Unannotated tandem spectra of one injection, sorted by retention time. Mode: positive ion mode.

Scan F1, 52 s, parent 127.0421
- > 70 %: 127.039
- 30–70 %: 84.960
- 10–30 %: 102.972
- ≤ 10 %: 109.031, 109.042, 125.075

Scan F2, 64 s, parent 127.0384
- > 70 %: 127.040
- 30–70 %: 84.960
- 10–30 %: 120.983
- ≤ 10 %: 84.083, 99.020, 102.955, 108.090

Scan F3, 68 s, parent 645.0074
- > 70 %: 219.946, 366.346, 444.956, 477.650, 488.428, 521.054, 526.019, 552.839, 592.921, 609.060

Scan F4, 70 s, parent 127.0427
- > 70 %: 127.041
- 30–70 %: 84.961
- 10–30 %: 102.971, 120.983
- ≤ 10 %: 85.075, 86.958, 108.047

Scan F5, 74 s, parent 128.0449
- > 70 %: 128.044
- 30–70 %: 86.058, 102.975, 109.036, 116.066

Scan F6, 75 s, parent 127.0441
- > 70 %: 84.961
- 10–30 %: 98.068, 102.958, 109.028
- ≤ 10 %: 81.034

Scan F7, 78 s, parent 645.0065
- > 70 %: 363.021, 543.296, 645.003
- 30–70 %: 256.864, 382.835, 396.854, 402.407, 413.274, 571.267, 592.868

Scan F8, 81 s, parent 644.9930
- > 70 %: 185.066, 408.847, 419.857, 422.957, 434.908, 447.041, 499.557, 563.476, 567.985, 575.278

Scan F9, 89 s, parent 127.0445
- > 70 %: 84.960
- 10–30 %: 104.989

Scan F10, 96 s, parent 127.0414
- > 70 %: 127.040
- 30–70 %: 84.959
- 10–30 %: 102.969
- ≤ 10 %: 84.045, 85.963, 99.008, 105.023, 109.031, 118.031, 120.986

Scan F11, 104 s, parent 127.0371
- > 70 %: 127.039
- 10–30 %: 84.958
- ≤ 10 %: 82.065, 85.034, 86.958

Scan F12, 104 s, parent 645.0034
- > 70 %: 214.914, 470.403, 507.951, 508.115, 565.043, 586.759
- 30–70 %: 266.986, 370.905, 528.502, 588.591

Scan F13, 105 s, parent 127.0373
- > 70 %: 127.041
- 30–70 %: 84.960
- ≤ 10 %: 80.049, 100.074, 100.992, 105.961, 120.975

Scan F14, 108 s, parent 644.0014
- > 70 %: 644.009
- 10–30 %: 416.310
- ≤ 10 %: 90.975, 371.417, 437.945, 466.874, 556.833, 573.462, 581.085, 606.190

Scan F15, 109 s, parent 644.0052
- > 70 %: 644.007
- 10–30 %: 641.008
- ≤ 10 %: 125.035, 324.035, 406.077, 436.925, 468.808, 509.045, 519.985, 526.774

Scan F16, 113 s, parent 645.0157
- > 70 %: 195.975, 210.896, 222.853, 253.825, 342.875, 403.838, 467.783, 488.858, 518.146
- 30–70 %: 641.498

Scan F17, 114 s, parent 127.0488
- > 70 %: 84.959
- 10–30 %: 97.996, 99.002, 102.971, 120.974

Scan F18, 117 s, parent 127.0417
- > 70 %: 127.039
- 10–30 %: 84.961
- ≤ 10 %: 88.020, 102.973, 109.029, 110.009, 120.977

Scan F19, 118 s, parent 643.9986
- > 70 %: 261.041, 303.147, 383.019, 498.452, 517.466
- 30–70 %: 188.085, 389.130, 496.574, 499.491, 598.620

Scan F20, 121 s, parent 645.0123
- > 70 %: 645.013
- 30–70 %: 228.035, 262.000, 368.425, 393.974, 476.680, 507.231, 575.917, 587.706, 613.058

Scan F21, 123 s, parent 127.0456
- > 70 %: 84.961
- 30–70 %: 110.055
- 10–30 %: 90.940, 101.059, 102.969

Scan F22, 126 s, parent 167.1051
- > 70 %: 84.959
- 30–70 %: 143.997
- 10–30 %: 124.093, 125.987, 162.008
- ≤ 10 %: 81.075, 139.989, 143.006, 143.967, 151.007

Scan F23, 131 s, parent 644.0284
- > 70 %: 476.657, 641.028
- 30–70 %: 329.180, 343.919, 511.135, 516.873, 578.680, 597.501, 600.801, 640.864

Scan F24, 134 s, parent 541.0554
- > 70 %: 156.013, 271.031
- 10–30 %: 273.028
- ≤ 10 %: 157.013, 158.009, 177.966, 264.170, 272.034, 360.837, 477.509

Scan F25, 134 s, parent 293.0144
- > 70 %: 293.012
- ≤ 10 %: 97.031, 133.009, 136.934, 159.115, 200.983, 222.017, 229.121, 260.086, 271.046

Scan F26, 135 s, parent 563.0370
- > 70 %: 293.015
- 10–30 %: 156.012, 294.020, 295.012, 311.026
- ≤ 10 %: 176.005, 251.872, 298.125, 345.003, 347.002

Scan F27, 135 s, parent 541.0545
- > 70 %: 271.033
- 10–30 %: 156.011, 272.037
- ≤ 10 %: 116.026, 273.030, 279.137, 320.381, 363.016, 396.887, 416.489

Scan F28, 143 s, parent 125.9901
- > 70 %: 84.960
- 30–70 %: 102.970
- 10–30 %: 108.042, 120.981
- ≤ 10 %: 80.057, 84.033, 99.041, 103.878

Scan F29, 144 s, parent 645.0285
- > 70 %: 218.863, 312.898, 337.198, 342.131, 390.025, 394.967, 455.023, 513.056, 537.757, 543.867

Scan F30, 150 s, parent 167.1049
- > 70 %: 84.960
- 30–70 %: 143.999, 167.106
- 10–30 %: 162.008
- ≤ 10 %: 102.973, 124.087, 125.987, 142.990, 144.048, 151.011

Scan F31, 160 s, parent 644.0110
- > 70 %: 644.009
- 10–30 %: 640.998
- ≤ 10 %: 199.056, 323.764, 370.453, 437.048, 470.497, 512.588, 515.360, 618.219

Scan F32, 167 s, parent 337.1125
- > 70 %: 332.379
- 30–70 %: 120.083, 158.980, 183.117, 193.028, 237.223, 258.980, 280.883, 312.933, 323.137

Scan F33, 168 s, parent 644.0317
- > 70 %: 297.918, 334.877, 415.012, 423.959, 475.549, 502.480, 541.485
- 30–70 %: 329.143, 503.906, 602.055

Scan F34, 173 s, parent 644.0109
- > 70 %: 644.013
- 10–30 %: 402.077
- ≤ 10 %: 85.057, 167.966, 249.157, 307.190, 415.857, 509.658, 522.869, 620.716

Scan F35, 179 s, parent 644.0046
- > 70 %: 644.013
- 10–30 %: 534.545, 590.890, 641.019
- ≤ 10 %: 209.096, 247.082, 383.986, 412.474, 607.438, 628.195

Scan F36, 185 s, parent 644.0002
- > 70 %: 201.004, 436.960, 578.986
- 30–70 %: 120.085, 490.753, 595.930, 598.206, 603.548, 607.803, 637.180

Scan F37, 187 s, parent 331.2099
- > 70 %: 331.210
- 10–30 %: 149.058, 268.008, 284.085, 329.197
- ≤ 10 %: 84.958, 213.043, 216.014, 240.044, 278.988

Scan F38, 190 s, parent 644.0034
- > 70 %: 644.013
- 10–30 %: 382.982, 456.187, 533.049
- ≤ 10 %: 215.140, 332.010, 492.952, 493.360, 554.565, 559.137

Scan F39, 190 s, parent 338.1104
- > 70 %: 338.106
- 10–30 %: 95.042, 112.988, 177.032, 206.904, 211.047, 233.032, 284.951, 320.020, 331.223

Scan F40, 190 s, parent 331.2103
- > 70 %: 331.209
- 10–30 %: 149.061
- ≤ 10 %: 84.962, 110.071, 153.020, 185.102, 255.133, 264.944, 300.070, 329.188

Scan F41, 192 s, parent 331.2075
- > 70 %: 331.209
- 10–30 %: 329.195
- ≤ 10 %: 84.958, 89.059, 118.028, 149.057, 159.115, 173.997, 177.006, 301.042

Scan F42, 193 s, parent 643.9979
- > 70 %: 265.037, 416.344, 422.968, 434.084
- 30–70 %: 166.944, 236.916, 295.193, 481.457, 503.118, 582.460

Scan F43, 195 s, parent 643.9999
- > 70 %: 186.069, 203.100, 349.059, 398.252, 408.826, 482.578, 641.335, 641.768
- 30–70 %: 201.048, 381.060

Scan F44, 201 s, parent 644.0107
- > 70 %: 644.014
- 10–30 %: 556.169, 586.568, 640.982
- ≤ 10 %: 351.134, 405.708, 421.004, 598.050, 607.343, 642.366

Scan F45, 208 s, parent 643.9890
- > 70 %: 338.104
- 30–70 %: 139.118, 325.943, 332.998, 396.831, 406.491, 466.334, 468.402, 574.004, 577.086

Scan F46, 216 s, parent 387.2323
- > 70 %: 387.236
- 10–30 %: 152.987, 167.083, 187.001, 204.084, 257.129, 293.897, 294.129, 377.872, 383.870

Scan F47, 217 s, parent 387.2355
- > 70 %: 387.234
- 10–30 %: 115.959, 257.997, 276.018, 285.905, 317.162, 353.230, 357.824, 371.256, 382.144

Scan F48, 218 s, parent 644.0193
- > 70 %: 644.012
- 10–30 %: 420.994, 569.840, 573.209
- ≤ 10 %: 253.954, 371.969, 401.928, 563.247, 575.777, 588.995

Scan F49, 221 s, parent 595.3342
- > 70 %: 343.165, 592.324
- 30–70 %: 344.168, 593.332, 595.343
- 10–30 %: 211.124, 285.161, 345.173, 470.264, 510.450

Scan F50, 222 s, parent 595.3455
- > 70 %: 344.172
- 30–70 %: 343.164, 345.178, 592.321, 593.329, 595.342
- 10–30 %: 210.115, 266.120, 468.246, 470.272

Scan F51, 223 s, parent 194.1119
- > 70 %: 135.045
- 10–30 %: 116.993, 150.905, 151.102, 151.939, 160.122, 162.994, 191.005

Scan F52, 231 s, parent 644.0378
- > 70 %: 201.012, 279.894, 397.247, 412.298, 518.816, 537.236, 590.532
- 30–70 %: 302.980, 513.488, 623.996

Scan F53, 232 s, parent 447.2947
- > 70 %: 447.291
- 10–30 %: 353.053, 421.028, 445.268
- ≤ 10 %: 131.003, 201.123, 214.921, 269.988, 421.495, 427.915

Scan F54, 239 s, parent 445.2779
- > 70 %: 445.275
- 10–30 %: 259.134, 312.187, 405.247, 434.287
- ≤ 10 %: 132.980, 175.120, 200.102, 334.875, 436.783

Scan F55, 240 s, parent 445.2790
- > 70 %: 445.280
- 10–30 %: 443.328
- ≤ 10 %: 87.045, 192.076, 249.015, 271.783, 362.071, 383.448, 395.013, 441.018

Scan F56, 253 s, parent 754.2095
- > 70 %: 89.061
- 30–70 %: 133.089
- 10–30 %: 177.112, 188.113, 199.125, 232.132, 265.167, 283.066, 337.001, 652.379

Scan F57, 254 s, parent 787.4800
- > 70 %: 89.059, 133.087
- 30–70 %: 177.115, 199.124, 221.136, 265.168
- 10–30 %: 124.080, 155.100, 190.123, 529.312

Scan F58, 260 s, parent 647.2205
- > 70 %: 133.086
- 30–70 %: 89.060, 124.080, 144.078, 146.096, 177.113, 188.103
- 10–30 %: 102.068, 190.121, 232.131

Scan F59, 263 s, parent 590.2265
- > 70 %: 89.060, 133.086
- 30–70 %: 102.067, 124.081, 155.100, 177.113
- 10–30 %: 80.054, 146.094, 166.091, 199.125

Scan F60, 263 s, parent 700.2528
- > 70 %: 89.061, 133.088
- 30–70 %: 124.081, 177.112, 199.123, 221.135
- 10–30 %: 102.069, 146.096, 161.115, 166.089

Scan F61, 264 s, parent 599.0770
- > 70 %: 133.086
- 30–70 %: 89.060, 177.113
- 10–30 %: 80.056, 102.070, 124.083, 146.094, 188.104, 199.128, 221.141

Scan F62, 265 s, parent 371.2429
- > 70 %: 371.241
- 10–30 %: 123.081, 211.048, 249.186, 269.247, 336.087, 348.678, 352.881, 369.354
- ≤ 10 %: 241.217

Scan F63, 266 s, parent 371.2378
- > 70 %: 371.241
- 10–30 %: 174.974, 313.987, 355.263
- ≤ 10 %: 241.104, 270.148, 290.937, 297.041, 348.007, 356.130

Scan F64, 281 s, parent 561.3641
- > 70 %: 561.360
- 10–30 %: 133.073, 177.113, 199.996, 312.999, 321.103, 344.119, 359.022, 441.749, 512.449

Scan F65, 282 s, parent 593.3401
- > 70 %: 180.104, 303.173
- 10–30 %: 89.058, 304.175, 305.189, 343.166, 468.251, 591.329, 593.334
- ≤ 10 %: 181.107

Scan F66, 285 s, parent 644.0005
- > 70 %: 644.010
- 10–30 %: 133.086, 168.115, 289.213, 317.063, 352.006, 372.279, 404.205, 423.224, 601.996

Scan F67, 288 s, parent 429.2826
- > 70 %: 429.283
- 10–30 %: 199.114, 258.141, 318.061, 341.042, 386.904, 388.091
- ≤ 10 %: 162.930, 244.873, 345.881

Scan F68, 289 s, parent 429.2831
- > 70 %: 429.280
- 10–30 %: 387.233, 395.091
- ≤ 10 %: 198.965, 247.955, 254.969, 349.154, 350.998, 375.245, 382.865

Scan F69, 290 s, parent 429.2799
- > 70 %: 429.280
- ≤ 10 %: 85.030, 104.105, 234.977, 237.965, 241.188, 266.982, 269.974, 409.129, 413.306

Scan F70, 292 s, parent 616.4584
- > 70 %: 117.091, 245.936, 475.990, 477.990, 540.007
- 30–70 %: 133.084, 206.969, 288.931, 331.948, 393.972

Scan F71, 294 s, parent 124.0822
- > 70 %: 85.079
- 30–70 %: 104.011

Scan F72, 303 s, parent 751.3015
- > 70 %: 437.197
- 10–30 %: 299.158, 438.193
- ≤ 10 %: 237.029, 249.886, 304.135, 439.185, 441.069, 512.999, 645.058

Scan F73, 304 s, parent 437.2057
- > 70 %: 154.027, 223.127, 228.105, 235.096, 395.089, 396.839, 398.897, 410.447
- 30–70 %: 83.086, 145.096

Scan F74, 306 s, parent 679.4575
- > 70 %: 679.461
- 10–30 %: 184.071, 291.951, 315.664, 444.018, 536.531, 537.510, 538.522, 539.525, 568.045

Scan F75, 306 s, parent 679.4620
- > 70 %: 538.520, 539.529
- 30–70 %: 150.053, 221.137, 329.146, 357.060, 367.703, 536.489, 559.675, 674.295

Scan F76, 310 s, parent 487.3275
- > 70 %: 487.326
- 10–30 %: 162.123, 485.279
- ≤ 10 %: 227.114, 231.008, 391.228, 410.181, 429.219, 445.187, 447.218

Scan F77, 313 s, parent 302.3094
- > 70 %: 302.305
- 10–30 %: 120.066, 284.299
- ≤ 10 %: 91.053, 141.164, 170.968, 195.026, 243.157, 275.230, 279.858

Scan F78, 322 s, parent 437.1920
- > 70 %: 437.195
- 10–30 %: 357.290
- ≤ 10 %: 214.245, 299.255, 339.840, 364.892, 389.948, 393.032, 413.973, 422.220

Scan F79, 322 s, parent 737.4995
- > 70 %: 737.497
- 10–30 %: 134.011, 261.159, 293.868, 361.024, 446.985, 577.485, 643.946, 699.100
- ≤ 10 %: 499.330

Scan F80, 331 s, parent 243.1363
- > 70 %: 243.135
- 10–30 %: 156.135, 183.002, 191.973, 226.186, 233.109
- ≤ 10 %: 125.034, 186.079, 201.187, 222.144

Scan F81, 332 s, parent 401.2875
- > 70 %: 401.288
- 10–30 %: 284.283, 346.144, 360.124, 372.010, 372.424, 372.927, 380.273, 399.308
- ≤ 10 %: 156.976

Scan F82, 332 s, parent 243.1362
- > 70 %: 243.138
- 10–30 %: 174.902
- ≤ 10 %: 81.070, 142.991, 156.016, 157.068, 177.965, 179.994, 197.134, 222.125

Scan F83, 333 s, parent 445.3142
- > 70 %: 445.312
- 10–30 %: 351.107, 410.040, 420.187
- ≤ 10 %: 91.056, 94.925, 314.351, 405.204, 410.079, 410.506

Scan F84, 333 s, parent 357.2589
- > 70 %: 357.263
- 10–30 %: 243.183, 286.024, 297.206
- ≤ 10 %: 175.063, 201.025, 239.847, 276.156, 288.921, 307.238

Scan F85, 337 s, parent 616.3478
- > 70 %: 245.936, 313.277, 616.342
- 30–70 %: 122.063, 164.961, 188.093, 229.919, 289.936, 331.945, 532.307

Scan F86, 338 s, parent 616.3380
- > 70 %: 313.271
- 30–70 %: 188.093, 248.922, 268.924, 475.994, 532.309, 614.325
- 10–30 %: 391.969, 537.998, 598.335

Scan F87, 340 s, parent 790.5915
- > 70 %: 184.075, 790.580
- 30–70 %: 117.089, 223.016, 233.174, 416.147, 448.902, 639.301, 679.981, 787.324

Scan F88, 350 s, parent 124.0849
- > 70 %: 124.088
- 10–30 %: 123.096, 124.041
- ≤ 10 %: 124.115

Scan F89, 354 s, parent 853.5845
- > 70 %: 853.580
- 10–30 %: 204.090, 253.264, 435.251, 506.132, 786.654
- ≤ 10 %: 247.072, 487.012, 567.298, 823.320

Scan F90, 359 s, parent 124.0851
- > 70 %: 124.087
- ≤ 10 %: 79.051, 84.044, 84.961, 97.030

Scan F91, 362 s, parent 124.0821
- > 70 %: 117.955

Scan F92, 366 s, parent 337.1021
- > 70 %: 283.152
- 30–70 %: 219.101, 225.020, 237.023, 256.987, 272.110, 273.248, 277.228, 292.939
- 10–30 %: 243.148

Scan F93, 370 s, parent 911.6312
- > 70 %: 911.626
- 10–30 %: 459.250
- ≤ 10 %: 86.097, 260.044, 375.085, 378.140, 437.788, 468.935, 706.996, 853.600

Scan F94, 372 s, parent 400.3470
- > 70 %: 400.345
- 10–30 %: 136.941, 341.272
- ≤ 10 %: 85.028, 120.089, 233.116, 305.133, 313.256, 338.184, 398.324

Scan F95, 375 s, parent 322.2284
- > 70 %: 217.130, 322.228
- 30–70 %: 112.029
- 10–30 %: 121.036, 131.005, 149.013, 223.050, 303.189
- ≤ 10 %: 211.205, 224.052

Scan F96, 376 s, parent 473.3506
- > 70 %: 322.230
- 30–70 %: 322.728
- 10–30 %: 112.028, 217.130, 223.050, 323.232
- ≤ 10 %: 121.033, 303.183, 342.743, 359.207

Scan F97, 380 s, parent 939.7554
- > 70 %: 639.488
- 30–70 %: 339.222, 357.232, 375.244, 640.491
- 10–30 %: 340.224, 358.238, 641.495
- ≤ 10 %: 321.207, 345.238

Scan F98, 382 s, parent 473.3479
- > 70 %: 473.347
- 30–70 %: 322.229, 322.734
- 10–30 %: 303.182
- ≤ 10 %: 112.027, 131.002, 217.128, 322.705, 323.232, 343.248

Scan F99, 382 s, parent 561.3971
- > 70 %: 561.396
- 10–30 %: 140.909, 161.014, 393.206, 411.138, 412.227, 517.071
- ≤ 10 %: 256.122, 260.981, 373.251

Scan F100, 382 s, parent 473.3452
- > 70 %: 473.346
- 10–30 %: 322.222
- ≤ 10 %: 137.004, 175.137, 197.081, 328.293, 407.061, 413.705, 413.850, 419.227

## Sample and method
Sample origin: Homo sapiens
Instrument: impact
This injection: material: feces; clinical group: healthy; time: day 18; method: C18 reverse phase, ESI positive, Maxis Impact HD; extract: ethanol-water (9:1)
Title: Malawi Legume Study
